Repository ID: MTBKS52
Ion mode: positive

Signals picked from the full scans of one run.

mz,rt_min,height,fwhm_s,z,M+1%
107.085,7.20,9.1e0,3,-,-
100.509,7.20,1.7e1,27,-,-
159.970,7.20,1.4e1,7,-,-
155.998,7.20,3.0e0,4,-,-
138.981,7.21,3.0e0,5,-,-
315.231,7.22,4.1e0,3,-,-
111.986,7.23,2.4e1,17,-,-
145.940,7.23,1.5e1,5,-,-
111.520,7.23,1.1e1,9,-,-
130.013,7.24,8.1e0,5,-,-
114.971,7.25,1.0e1,5,-,-
102.012,7.26,1.0e1,6,-,-
129.960,7.26,7.1e0,4,-,-
115.967,7.27,1.7e1,16,-,-
112.961,7.27,1.4e1,4,-,-
139.989,7.29,1.8e1,10,-,-
149.955,7.30,1.0e1,7,-,-
110.019,7.31,2.4e1,15,-,-
156.962,7.31,1.1e1,5,-,-
109.522,7.31,2.0e0,3,-,-
117.939,7.33,9.9e0,3,-,-
130.013,7.33,7.1e0,3,-,-
113.016,7.33,4.1e0,3,-,-
143.970,7.36,9.3e0,3,-,-
226.184,7.36,7.1e0,6,-,-
129.953,7.36,4.1e0,3,-,-
213.902,7.36,3.0e0,5,-,-
159.972,7.37,1.5e1,5,-,-
112.956,7.37,1.2e1,6,-,-
111.517,7.37,9.6e0,4,-,-
102.089,7.37,5.8e0,5,-,-
139.018,7.37,3.0e0,3,-,-
112.019,7.38,3.6e1,5,-,-
241.888,7.38,2.1e1,3,-,-
112.965,7.38,1.4e1,4,-,-
149.949,7.39,5.1e0,4,-,-
165.987,7.41,7.1e0,7,-,-
142.960,7.41,6.1e0,2,-,-
155.968,7.41,3.0e0,4,-,-
127.979,7.41,2.0e0,4,-,-
158.000,7.42,1.2e1,6,-,-
149.026,7.42,7.1e0,4,-,-
116.980,7.42,3.0e0,4,-,-
143.965,7.42,1.0e1,4,-,-
147.969,7.42,7.2e0,4,-,-
102.031,7.42,6.2e0,6,-,-
153.009,7.42,4.1e0,5,-,-
348.882,7.42,3.0e0,4,-,-
171.995,7.43,1.8e1,7,-,-
453.788,7.44,3.0e0,5,-,-
101.964,7.45,3.9e0,5,-,-
165.127,7.48,2.0e1,5,-,-
139.989,7.48,1.7e1,3,-,-
156.976,7.48,1.3e1,5,-,-
130.009,7.48,1.1e1,3,-,-
110.020,7.48,2.5e1,16,-,-
201.012,7.48,6.1e0,3,-,-
165.127,7.50,2.0e1,5,-,-
102.012,7.50,9.1e0,3,-,-
101.009,7.50,3.0e0,3,-,-
114.973,7.52,1.2e1,6,-,-
142.991,7.52,6.9e0,4,-,-
279.237,7.53,3.0e0,4,-,-
308.100,7.53,1.6e1,4,-,-
117.936,7.53,5.4e0,5,-,-
149.021,7.53,4.3e0,6,-,-
613.305,7.54,6.5e0,4,-,-
715.419,7.55,3.3e1,4,-,-
149.134,7.55,3.1e1,7,-,-
171.993,7.55,1.7e1,4,-,-
177.126,7.55,1.4e1,4,-,-
129.954,7.55,5.0e0,4,-,-
158.008,7.56,1.7e1,3,-,-
323.089,7.56,1.5e1,4,-,-
113.018,7.56,5.1e0,4,-,-
125.969,7.56,4.1e0,4,-,-
401.216,7.56,4.1e0,3,-,-
111.985,7.58,2.5e1,11,-,-
102.015,7.58,8.5e0,7,-,-
101.505,7.58,3.0e0,4,-,-
159.118,7.59,1.7e1,6,-,-
112.956,7.59,8.1e0,5,-,-
100.009,7.59,5.1e0,3,-,-
279.231,7.59,4.1e0,3,-,-
383.182,7.59,3.0e0,3,-,-
114.023,7.59,3.0e0,5,-,-
169.979,7.60,1.8e1,9,-,-
552.154,7.61,3.0e0,3,-,-
115.966,7.62,1.6e1,6,-,-
107.087,7.62,9.8e0,4,-,-
170.991,7.62,6.1e0,4,-,-
266.062,7.63,2.6e1,4,-,-
109.097,7.63,4.1e0,3,-,-
599.327,7.64,2.9e1,3,-,-
180.144,7.64,2.2e1,5,-,-
133.102,7.64,1.8e1,4,-,-
239.071,7.64,1.2e1,2,-,-
184.979,7.64,1.0e1,7,-,-
485.237,7.64,1.0e1,5,-,-
121.103,7.64,8.1e0,5,-,-
119.087,7.64,1.4e1,6,-,-
102.020,7.64,6.1e0,5,-,-
413.269,7.65,2.0e0,5,-,-
158.009,7.66,7.1e0,4,-,-
159.963,7.67,1.2e1,6,-,-
159.121,7.67,6.7e0,4,-,-
139.021,7.67,5.1e0,6,-,-
159.969,7.68,1.6e1,5,-,-
268.080,7.69,1.4e1,3,-,-
165.989,7.70,7.1e0,5,-,-
236.932,7.70,3.0e0,7,-,-
146.969,7.70,3.0e0,3,-,-
241.885,7.71,1.4e1,4,-,-
117.963,7.71,1.3e1,5,-,-
115.963,7.72,1.7e1,14,-,-
121.107,7.72,7.9e0,3,-,-
112.517,7.72,7.1e0,6,-,-
185.979,7.72,5.1e0,4,-,-
127.073,7.73,2.0e0,5,-,-
111.981,7.74,1.6e1,7,-,-
135.119,7.74,1.0e1,3,-,-
160.965,7.74,2.0e0,4,-,-
271.082,7.75,2.2e1,3,-,-
267.108,7.75,8.7e0,4,-,-
102.092,7.75,6.1e0,9,-,-
101.006,7.76,3.0e0,4,-,-
313.919,7.77,5.1e0,3,-,-
297.089,7.77,3.0e0,3,-,-
100.511,7.79,2.3e1,30,-,-
102.017,7.79,4.6e0,4,-,-
109.024,7.80,3.0e0,5,-,-
100.014,7.80,8.1e0,4,-,-
145.932,7.81,1.5e1,5,-,-
124.956,7.81,5.5e0,8,-,-
101.010,7.81,3.0e0,4,-,-
453.786,7.81,2.0e0,5,-,-
112.017,7.82,3.7e1,38,-,-
111.521,7.82,1.4e1,7,-,-
208.953,7.83,7.1e0,3,-,-
101.508,7.83,5.1e0,5,-,-
110.523,7.86,7.1e0,9,-,-
236.947,7.87,7.1e0,5,-,-
547.289,7.89,1.0e1,4,-,-
117.969,7.89,6.6e0,7,-,-
622.199,7.89,3.0e0,3,-,-
301.255,7.90,3.3e1,6,-,-
117.932,7.91,8.2e0,4,-,-
158.008,7.91,1.5e1,4,-,-
140.965,7.91,1.1e1,3,-,-
112.521,7.91,7.4e0,3,-,-
171.996,7.92,1.6e1,9,-,-
505.283,7.92,8.1e0,4,-,-
531.292,7.93,1.7e1,3,-,-
169.981,7.94,2.2e1,8,-,-
639.256,7.94,2.2e1,3,-,-
127.972,7.96,8.1e0,3,-,-
185.984,7.96,6.1e0,7,-,-
131.935,7.97,2.0e0,3,-,-
161.134,7.97,3.0e0,4,-,-
101.050,7.97,2.0e0,4,-,-
565.307,7.97,2.0e0,4,-,-
100.511,7.99,1.8e1,8,-,-
141.004,7.99,1.0e1,4,-,-
109.520,7.99,3.0e0,5,-,-
639.246,8.00,1.5e1,4,-,-
159.971,8.00,1.2e1,5,-,-
303.888,8.02,8.1e0,3,-,-
129.956,8.02,7.1e0,3,-,-
102.092,8.02,5.1e0,3,-,-
110.526,8.02,5.1e0,4,-,-
641.286,8.03,4.1e0,5,-,-
583.285,8.03,2.0e0,3,-,-
114.971,8.04,1.5e1,11,-,-
201.005,8.04,1.2e1,8,-,-
154.997,8.05,2.4e1,15,-,-
142.993,8.05,7.1e0,3,-,-
113.011,8.05,7.1e0,7,-,-
160.981,8.05,5.1e0,2,-,-
149.951,8.06,9.7e0,5,-,-
110.521,8.06,4.1e0,7,-,-
130.010,8.07,1.0e1,3,-,-
182.983,8.08,2.7e1,6,-,-
113.016,8.08,8.1e0,8,-,-
111.984,8.09,2.6e1,7,-,-
145.934,8.09,1.1e1,6,-,-
149.032,8.09,5.1e0,4,-,-
129.950,8.09,5.1e0,3,-,-
159.967,8.10,1.6e1,6,-,-
262.846,8.10,4.1e0,2,-,-
102.015,8.11,7.1e0,7,-,-
142.964,8.12,7.2e0,6,-,-
101.510,8.12,5.1e0,4,-,-
126.966,8.13,8.1e0,4,-,-
112.962,8.13,1.8e1,4,-,-
115.967,8.14,2.0e1,4,-,-
171.993,8.15,1.4e1,11,-,-
102.508,8.15,3.0e0,4,-,-
360.822,8.15,3.0e0,3,-,-
108.962,8.16,3.0e0,5,-,-
101.506,8.16,3.0e0,7,-,-
